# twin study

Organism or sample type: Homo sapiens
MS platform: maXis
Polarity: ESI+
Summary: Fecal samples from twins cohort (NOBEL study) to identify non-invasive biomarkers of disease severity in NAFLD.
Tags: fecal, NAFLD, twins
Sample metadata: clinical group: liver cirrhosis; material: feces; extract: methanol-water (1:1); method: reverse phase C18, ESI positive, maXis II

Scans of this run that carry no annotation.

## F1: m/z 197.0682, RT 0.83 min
strong (>30%): 140.0465 173.9850 197.0665
medium (5-30%): 92.0524 93.0709 111.9825 155.9725 174.9921 187.0270 190.9658
weak (<5%): 90.9468

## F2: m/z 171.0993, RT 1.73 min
strong (>30%): 171.1006
medium (5-30%): 83.0879 90.9031 102.9914 111.0784 121.0139 127.0354 129.9950 139.0355 145.0110 148.9940 149.9409 152.9537 167.0235

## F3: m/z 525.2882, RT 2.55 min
strong (>30%): 525.2919
medium (5-30%): 86.0957 120.0788 130.1135 136.0798 181.0083 200.1376 214.0170 246.1343 248.1105 257.1529 261.1183 276.1656 371.1507 406.2316 452.2364 487.2155 513.1655

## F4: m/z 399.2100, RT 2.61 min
strong (>30%): 399.2099
medium (5-30%): 89.0590 133.0853 396.7016 397.2068
weak (<5%): 86.0990 93.0710 145.0157 177.1120 181.0391 207.1104 284.2003 305.1512 307.1137 345.1999 349.1840 362.1275 396.7458

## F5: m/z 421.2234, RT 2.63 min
strong (>30%): 421.2223
medium (5-30%): 89.0590 418.2126 418.7168 419.2139
weak (<5%): 133.0870 144.0826 156.0777 166.0894 180.1021 217.1021 237.0647 261.1246 301.1614 317.1609 361.1845 393.2029 405.2156

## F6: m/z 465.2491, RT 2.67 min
strong (>30%): 465.2484
medium (5-30%): 454.2565 462.2391 462.7448
weak (<5%): 89.0596 133.0845 177.1106 188.1037 349.1850 393.2068 406.2129 421.2546 443.2326 443.2690 449.2316 454.7632 463.2442 463.7419

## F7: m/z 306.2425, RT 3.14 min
strong (>30%): 306.2434
medium (5-30%): 105.0688 120.0800 121.1010 123.0288 165.0725 170.0974 184.0743 204.8371 220.1039 223.1197 244.0381 250.0400 256.1371 273.1569 288.1685 304.1130 304.3219

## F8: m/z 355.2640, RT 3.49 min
strong (>30%): 355.2690
medium (5-30%): 105.0696 109.1026 118.0727 119.0875 129.0686 135.1140 144.0934 161.1283 167.0857 171.1088 193.1033 215.1781 261.1839 273.1932 277.9798 295.1535 319.2768

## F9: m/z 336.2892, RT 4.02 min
strong (>30%): 336.2920
medium (5-30%): 100.0770 126.0929 139.0288 163.0746 198.0518 219.2284 236.2337 239.8835 248.2335 278.2481 279.2579

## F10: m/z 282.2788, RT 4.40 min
strong (>30%): 282.2807
medium (5-30%): 82.0649 83.0816 95.0851 99.0751 147.1158 152.1384 211.2075

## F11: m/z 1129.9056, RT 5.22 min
strong (>30%): 359.2944
medium (5-30%): 123.1160 149.1313 177.1255 195.1379 209.1540 249.1759 323.2819 341.2835 360.3009 361.2904 753.5967
weak (<5%): 135.1142 169.1201 191.1818 209.1287 359.2442 365.0529

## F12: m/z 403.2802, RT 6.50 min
strong (>30%): 401.2586 403.2859
medium (5-30%): 113.0560 125.1263 167.1262 213.0703 224.0432 299.2351 343.2540 345.0739 357.2320 390.7563
weak (<5%): 211.0089 255.1193 401.7569

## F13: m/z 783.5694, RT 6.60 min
strong (>30%): 403.2808
medium (5-30%): 401.2670 404.2824
weak (<5%): 161.0492 321.2740 402.2657 405.2886

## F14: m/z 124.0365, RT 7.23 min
strong (>30%): 124.0371
medium (5-30%): 78.0340 84.0826 97.0090 107.0089 115.9638 117.9595 120.9631

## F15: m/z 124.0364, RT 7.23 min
strong (>30%): 83.0667 98.0047 107.0142 114.9756 124.0369

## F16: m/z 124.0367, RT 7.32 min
strong (>30%): 83.0657 95.0844 124.0358
medium (5-30%): 85.0487 115.9639

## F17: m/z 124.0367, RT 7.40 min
strong (>30%): 88.0053 97.0098 118.0143 124.0381
medium (5-30%): 116.9682

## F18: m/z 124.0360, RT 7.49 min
strong (>30%): 83.0589 106.0143 124.0365

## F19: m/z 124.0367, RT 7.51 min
strong (>30%): 106.0163 124.0357
medium (5-30%): 83.0594

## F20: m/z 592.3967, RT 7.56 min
strong (>30%): 151.0748 416.3647
medium (5-30%): 150.0663 152.0787 191.1065 273.1584 301.1547 302.1562 417.3687 418.3716
weak (<5%): 123.0771 135.0803 176.0830 217.0889 288.1403 289.1516 303.1623 589.2919

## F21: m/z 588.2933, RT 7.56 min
strong (>30%): 151.0742 301.1559 416.3644
medium (5-30%): 150.0677 191.1050 197.0757 211.0813 227.1176 229.1297 241.1347 259.1172 273.1257 288.1448 299.1392 302.1583 417.3740 586.2722 588.2946

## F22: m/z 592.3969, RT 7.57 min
strong (>30%): 151.0742 416.3652
medium (5-30%): 150.0674 301.1546 302.1581 417.3690
weak (<5%): 123.0802 152.0788 175.0742 191.1031 217.0896 418.3743 482.3781 589.2949

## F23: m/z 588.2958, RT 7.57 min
strong (>30%): 151.0737 301.1535 416.3647
medium (5-30%): 150.0659 175.0710 183.0627 186.0956 191.1037 212.0938 217.0825 229.1303 259.1403 288.1500 299.1289 300.1512 302.1602 417.3746 588.2950

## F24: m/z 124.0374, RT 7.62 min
strong (>30%): 124.0353
medium (5-30%): 96.0807 97.0769 99.0118

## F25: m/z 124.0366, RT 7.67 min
strong (>30%): 83.0469 124.0349

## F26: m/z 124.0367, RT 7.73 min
strong (>30%): 124.0365 124.0862
medium (5-30%): 123.0814 123.1001 123.1200
weak (<5%): 123.9707

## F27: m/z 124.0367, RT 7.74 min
strong (>30%): 115.9640 124.0364
medium (5-30%): 84.0561 94.8961

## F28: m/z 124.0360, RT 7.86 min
strong (>30%): 124.0370
medium (5-30%): 83.0598

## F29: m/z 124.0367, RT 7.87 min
strong (>30%): 124.0367
medium (5-30%): 83.0587

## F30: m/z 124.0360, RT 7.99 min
strong (>30%): 124.0382 124.0866
medium (5-30%): 123.0800 123.1015

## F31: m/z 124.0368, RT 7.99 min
strong (>30%): 83.0594 124.0360

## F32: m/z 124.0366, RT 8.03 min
strong (>30%): 83.0594 124.0396

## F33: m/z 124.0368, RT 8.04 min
strong (>30%): 83.0646 124.0355

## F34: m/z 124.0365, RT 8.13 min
strong (>30%): 124.0364
medium (5-30%): 84.0425 97.0096 115.9664

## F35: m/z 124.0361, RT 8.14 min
strong (>30%): 88.0045 106.0156 124.0343

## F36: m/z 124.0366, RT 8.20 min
strong (>30%): 97.0585

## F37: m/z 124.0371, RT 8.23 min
strong (>30%): 124.0362
medium (5-30%): 96.0441

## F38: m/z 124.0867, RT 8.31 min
strong (>30%): 124.0876
medium (5-30%): 123.0915 124.0356

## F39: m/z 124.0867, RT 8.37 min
strong (>30%): 124.0883
weak (<5%): 81.0355 107.0578

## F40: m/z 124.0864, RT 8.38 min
strong (>30%): 124.0866
medium (5-30%): 83.0621

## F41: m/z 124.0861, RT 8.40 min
strong (>30%): 124.0863
medium (5-30%): 82.0646

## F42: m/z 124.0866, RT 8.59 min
strong (>30%): 124.0865
medium (5-30%): 123.0895 124.0357 124.0642
weak (<5%): 123.0415 124.1324

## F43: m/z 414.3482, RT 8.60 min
strong (>30%): 151.0762 414.3495
medium (5-30%): 97.1030 107.0511 109.0832 122.1101 123.0833 125.0893 137.0687 150.0673 152.0773 177.0867 178.0760 191.1032 203.8744 233.1621 332.2708 353.3320

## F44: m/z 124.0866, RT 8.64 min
strong (>30%): 124.0868
weak (<5%): 83.0597

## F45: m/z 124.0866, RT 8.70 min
strong (>30%): 124.0861
weak (<5%): 83.0568

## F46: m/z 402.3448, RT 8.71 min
strong (>30%): 402.3470
medium (5-30%): 109.0663 121.0677 123.0419 137.0566 138.0626 177.0876
weak (<5%): 83.0830 97.1023 108.0536 127.0529 136.0462 139.0661 150.0544 163.0862 178.0928 193.1086 209.0753

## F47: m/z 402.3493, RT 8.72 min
strong (>30%): 402.3472
medium (5-30%): 137.0590 138.0647 177.0897
weak (<5%): 79.0552 83.0878 121.0659 136.0532 139.0667 149.0963 150.0660 163.0661 164.0783 173.0937 178.0954 179.1106 191.1035 359.2938

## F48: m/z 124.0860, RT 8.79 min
strong (>30%): 124.0868
medium (5-30%): 122.8852 124.0343

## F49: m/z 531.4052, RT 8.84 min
strong (>30%): 165.0921 265.1090 430.3845 431.3839
medium (5-30%): 83.0828 109.1015 121.0693 122.0728 135.0818 137.0970 149.0959 153.0924 164.0844 166.0929 175.1112 205.1192 232.1520 432.3834

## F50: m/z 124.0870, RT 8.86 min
strong (>30%): 124.0870
weak (<5%): 84.0570

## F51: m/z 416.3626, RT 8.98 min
strong (>30%): 151.0755 416.3634
medium (5-30%): 122.0721 123.0791 149.0948 150.0678 152.0785 161.0576 177.0921 191.1088
weak (<5%): 121.0678 128.0483 135.0792 136.1183 192.1114 204.1132 205.1213 211.1555

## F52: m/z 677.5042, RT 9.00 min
strong (>30%): 677.5038
medium (5-30%): 184.0730 417.2758 435.2738 590.4710
weak (<5%): 124.9979 128.0268 184.0988 194.1246 251.1284 281.2630 308.2626 330.3274 348.2502 412.3354 591.4785 659.5016 661.5367

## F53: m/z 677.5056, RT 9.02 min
strong (>30%): 677.5035
medium (5-30%): 184.0707 185.0749 348.2485 435.2787 590.4955 659.5069
weak (<5%): 86.0951 123.1138 128.0172 181.1677 223.1719 323.1449 417.2792 419.3733 591.4674 592.4730 615.4709

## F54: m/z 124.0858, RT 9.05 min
strong (>30%): 124.0858
medium (5-30%): 83.0613
weak (<5%): 96.0798

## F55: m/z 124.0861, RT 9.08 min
strong (>30%): 124.0858
weak (<5%): 83.0635

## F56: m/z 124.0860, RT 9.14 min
strong (>30%): 124.0863
weak (<5%): 83.0598

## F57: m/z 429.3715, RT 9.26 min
strong (>30%): 163.1121 165.0909 429.3757
medium (5-30%): 85.1021 121.0617 135.0771 149.0936 159.0781 175.1082 177.0908 191.1061 203.1091 275.2004 289.2137 303.2321 331.2444 373.3071 411.3617

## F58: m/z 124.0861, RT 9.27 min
strong (>30%): 124.0850
weak (<5%): 94.0646

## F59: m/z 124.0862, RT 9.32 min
strong (>30%): 124.0851
medium (5-30%): 123.0767 124.0346 124.1475
weak (<5%): 123.9600

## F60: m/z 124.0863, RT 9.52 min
strong (>30%): 124.0847
medium (5-30%): 122.0223
